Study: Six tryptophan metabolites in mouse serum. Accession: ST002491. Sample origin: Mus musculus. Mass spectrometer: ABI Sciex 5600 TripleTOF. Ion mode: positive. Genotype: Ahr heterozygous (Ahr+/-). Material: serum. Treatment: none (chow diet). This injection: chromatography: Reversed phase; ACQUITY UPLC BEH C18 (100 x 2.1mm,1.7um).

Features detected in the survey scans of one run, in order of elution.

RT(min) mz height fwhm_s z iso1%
11.83 158.154 6.8e2 16 - -
11.83 229.142 5.3e2 13 - -
11.83 406.242 5.2e2 10 - -
11.83 185.116 3.7e2 10 - -
11.87 526.292 8.7e2 18 - -
11.87 433.261 3.9e2 13 - -
11.87 433.287 3.3e2 10 - -
11.87 422.269 3.2e2 8 - -
11.87 233.116 2.3e2 18 - -
11.87 353.234 1.9e2 26 - -
11.87 275.125 1.5e2 21 - -
11.87 72.937 1.0e2 10 - -
11.92 255.160 1.3e3 16 - -
11.96 279.156 3.9e2 28 - -
11.96 466.293 1.0e2 10 - -
11.96 211.133 8.2e1 10 - -
12.00 474.804 1.3e2 10 - -
12.04 483.255 1.7e3 21 1 24
12.04 261.145 6.9e2 8 - -
12.04 342.263 5.8e2 10 - -
12.04 267.156 4.6e2 13 - -
12.09 345.205 4.2e2 10 - -
12.09 521.311 4.1e2 10 - -
12.09 518.827 2.5e2 10 - -
12.09 499.296 2.3e2 16 - -
12.09 455.304 2.1e2 13 - -
12.09 265.181 1.1e2 16 - -
12.13 534.314 1.5e3 13 1 31
12.13 429.259 8.3e2 8 - -
12.13 572.293 5.5e2 23 - -
12.13 425.164 3.6e2 13 - -
12.13 309.205 2.7e2 13 - -
12.13 343.264 2.5e2 10 - -
12.13 970.359 2.0e2 23 - -
12.13 999.831 1.9e2 16 - -
12.13 186.221 8.6e1 16 - -
12.13 163.075 8.4e1 18 - -
12.17 386.290 7.3e2 16 - -
12.17 467.223 2.5e2 13 - -
12.17 510.319 2.1e2 23 - -
12.17 999.942 1.9e2 16 - -
12.17 335.123 1.7e2 18 - -
12.17 53.013 1.2e2 31 - -
12.22 457.331 4.1e2 18 - -
12.22 78.999 8.0e1 26 - -
12.26 323.182 7.5e2 21 - -
12.30 423.199 1.4e3 13 - -
12.30 365.193 5.6e2 18 - -
12.30 769.488 5.4e2 13 - -
12.30 383.205 5.3e2 13 - -
12.30 291.155 4.8e2 8 - -
12.30 335.183 4.5e2 13 - -
12.30 813.517 4.3e2 10 - -
12.30 295.188 4.1e2 23 - -
12.35 149.023 4.7e2 16 - -
12.35 857.539 3.6e2 23 - -
12.39 574.310 9.5e2 10 - -
12.39 553.334 7.8e2 18 - -
12.39 484.291 7.4e2 13 - -
12.39 506.306 6.4e2 13 - -
12.39 867.540 4.3e2 26 - -
12.39 544.334 4.2e2 18 - -
12.39 283.191 4.1e2 21 - -
12.39 451.281 2.8e2 18 - -
12.39 471.235 2.7e2 18 - -
12.39 100.957 2.2e2 23 - -
12.43 580.298 1.1e3 13 - -
12.43 529.262 7.1e2 8 - -
12.43 447.291 6.0e2 10 - -
12.43 528.316 5.9e2 10 - -
12.43 572.342 5.9e2 21 - -
12.43 550.328 5.0e2 13 - -
12.43 603.293 4.0e2 26 - -
12.43 503.826 3.9e2 18 - -
12.43 462.277 3.7e2 28 - -
12.43 491.315 3.5e2 10 - -
12.43 579.371 3.5e2 10 - -
12.43 613.891 3.4e2 16 - -
12.43 520.333 3.2e2 26 - -
12.43 578.342 3.2e2 23 - -
12.43 866.531 2.4e2 21 - -
12.43 505.331 2.2e2 18 - -
12.48 518.322 1.5e3 16 - -
12.48 237.148 1.3e3 10 - -
12.48 251.163 5.5e2 16 - -
12.52 502.293 1.4e3 23 1 30
12.52 415.231 9.0e2 18 - -
12.52 387.178 7.9e2 18 - -
12.52 603.290 6.5e2 41 - -
12.52 271.189 6.1e2 8 - -
12.52 495.312 3.1e2 28 - -
12.52 389.248 2.5e2 21 - -
12.52 211.133 2.1e2 21 - -
12.52 591.366 1.7e2 13 - -
12.56 598.309 5.0e2 26 - -
12.56 577.334 3.7e2 16 - -
12.56 601.333 2.6e2 26 - -
12.61 391.284 1.5e3 28 - -
12.61 281.173 1.0e3 21 - -
12.61 277.179 8.6e2 8 - -
